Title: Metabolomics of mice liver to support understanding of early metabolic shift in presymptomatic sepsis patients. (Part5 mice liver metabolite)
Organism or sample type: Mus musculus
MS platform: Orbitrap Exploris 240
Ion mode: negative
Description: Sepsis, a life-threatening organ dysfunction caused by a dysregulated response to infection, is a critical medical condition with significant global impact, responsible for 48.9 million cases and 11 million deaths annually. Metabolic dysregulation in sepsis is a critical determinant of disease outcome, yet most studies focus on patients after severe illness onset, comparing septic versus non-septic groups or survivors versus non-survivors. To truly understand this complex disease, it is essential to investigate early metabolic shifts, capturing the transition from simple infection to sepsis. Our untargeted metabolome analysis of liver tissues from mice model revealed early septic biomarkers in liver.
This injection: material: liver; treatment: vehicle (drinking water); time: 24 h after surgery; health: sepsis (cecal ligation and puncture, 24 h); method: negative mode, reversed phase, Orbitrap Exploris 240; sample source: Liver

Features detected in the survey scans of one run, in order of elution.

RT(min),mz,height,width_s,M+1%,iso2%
1.33,341.835,3.9e4,9,35,-
1.34,216.099,2.5e5,3,6,-
1.34,266.088,1.4e5,3,-,-
1.34,347.861,1.2e5,3,-,-
1.34,495.001,1.0e5,3,-,-
1.34,197.808,8.9e4,5,-,-
1.34,384.072,6.7e4,3,-,-
1.34,380.924,6.5e4,3,-,-
1.34,459.024,6.2e4,3,-,-
1.34,290.046,6.2e4,3,-,-
1.34,382.921,6.2e4,3,-,-
1.34,152.996,6.1e4,3,-,-
1.34,365.086,5.7e4,3,-,-
1.34,168.836,5.7e4,5,-,-
1.34,263.038,4.6e4,6,-,-
1.34,112.989,4.5e4,8,-,-
1.34,312.892,3.9e4,3,-,-
1.35,308.971,2.6e5,4,10,35
1.35,175.072,2.1e5,3,-,-
1.35,344.947,1.8e5,4,8,67
1.35,233.078,1.7e5,3,13,-
1.35,274.919,1.5e5,3,-,-
1.35,319.000,1.3e5,4,-,-
1.35,284.947,1.2e5,3,-,-
1.35,345.864,1.2e5,3,-,-
1.35,283.939,1.0e5,5,-,-
1.35,254.986,7.1e4,3,-,-
1.35,310.895,7.1e4,3,-,-
1.35,276.916,5.6e4,3,-,-
1.35,313.881,5.6e4,3,-,-
1.35,290.172,5.3e4,3,-,-
1.35,230.151,5.3e4,3,-,-
1.36,110.976,2.4e5,3,-,-
1.36,368.059,1.4e5,3,-,-
1.36,166.833,3.9e4,7,-,-
1.37,215.905,1.5e5,2,-,-
1.37,183.848,1.2e5,9,-,-
1.37,114.031,1.1e5,3,-,-
1.37,179.928,1.0e5,3,-,-
1.37,217.902,9.8e4,2,-,-
1.37,254.935,6.9e4,3,-,-
1.37,97.004,6.8e4,3,-,-
1.37,274.152,6.2e4,5,-,-
1.37,256.933,5.0e4,2,-,-
1.38,300.040,2.5e5,3,-,-
1.38,166.029,2.1e5,3,-,-
1.38,189.957,5.7e4,3,-,-
1.38,152.986,5.5e4,3,-,-
1.38,196.941,4.5e4,52,-,-
1.39,152.120,1.9e5,3,-,-
1.39,105.019,1.3e5,3,-,-
1.39,273.121,1.1e5,3,-,-
1.39,246.955,6.5e4,3,-,-
1.39,138.907,3.9e4,6,-,-
1.40,558.065,1.8e5,3,15,-
1.40,246.110,1.1e5,2,-,-
1.40,306.028,4.7e4,3,-,-
1.40,315.949,3.8e4,5,-,-
1.40,291.005,3.7e4,3,-,-
1.42,261.073,2.3e5,3,10,-
1.42,213.017,3.6e4,4,-,-
1.43,126.881,1.6e5,6,-,-
1.43,170.871,1.2e5,6,-,-
1.43,136.910,1.2e5,5,-,-
1.43,187.861,1.1e5,3,-,-
1.43,128.878,1.0e5,7,-,-
1.43,180.900,9.4e4,5,-,-
1.43,172.868,8.8e4,5,-,-
1.43,185.845,8.1e4,9,-,-
1.43,189.858,8.0e4,5,-,-
1.43,238.858,5.5e4,3,-,-
1.43,210.884,4.6e4,5,-,-
1.44,217.866,2.3e5,3,-,-
1.44,233.078,1.8e5,3,-,-
1.44,205.840,1.4e5,3,-,-
1.44,207.837,1.4e5,3,-,-
1.44,219.846,1.4e5,3,-,-
1.44,229.874,1.2e5,3,-,-
1.44,221.843,9.9e4,3,-,-
1.44,197.808,9.5e4,4,-,-
1.44,170.833,8.9e4,9,-,-
1.44,257.819,7.1e4,4,-,-
1.44,147.030,6.8e4,3,-,-
1.44,161.850,6.3e4,3,-,-
1.44,163.847,5.2e4,3,-,-
1.44,209.834,5.2e4,3,-,-
1.44,172.830,5.0e4,4,-,-
1.44,219.863,4.5e4,3,-,-
1.44,213.889,3.9e4,3,-,-
1.44,231.871,3.6e4,7,-,-
1.45,302.147,1.2e5,3,-,-
1.45,455.102,6.4e4,4,-,-
1.45,404.104,4.5e4,4,-,-
1.46,219.099,2.4e5,3,-,-
1.46,377.086,9.6e4,3,-,-
1.46,246.110,9.6e4,3,-,-
1.46,387.114,8.7e4,8,18,-
1.46,341.109,6.8e4,6,19,-
1.46,185.057,5.9e4,4,-,-
1.47,259.986,2.9e5,4,8,-
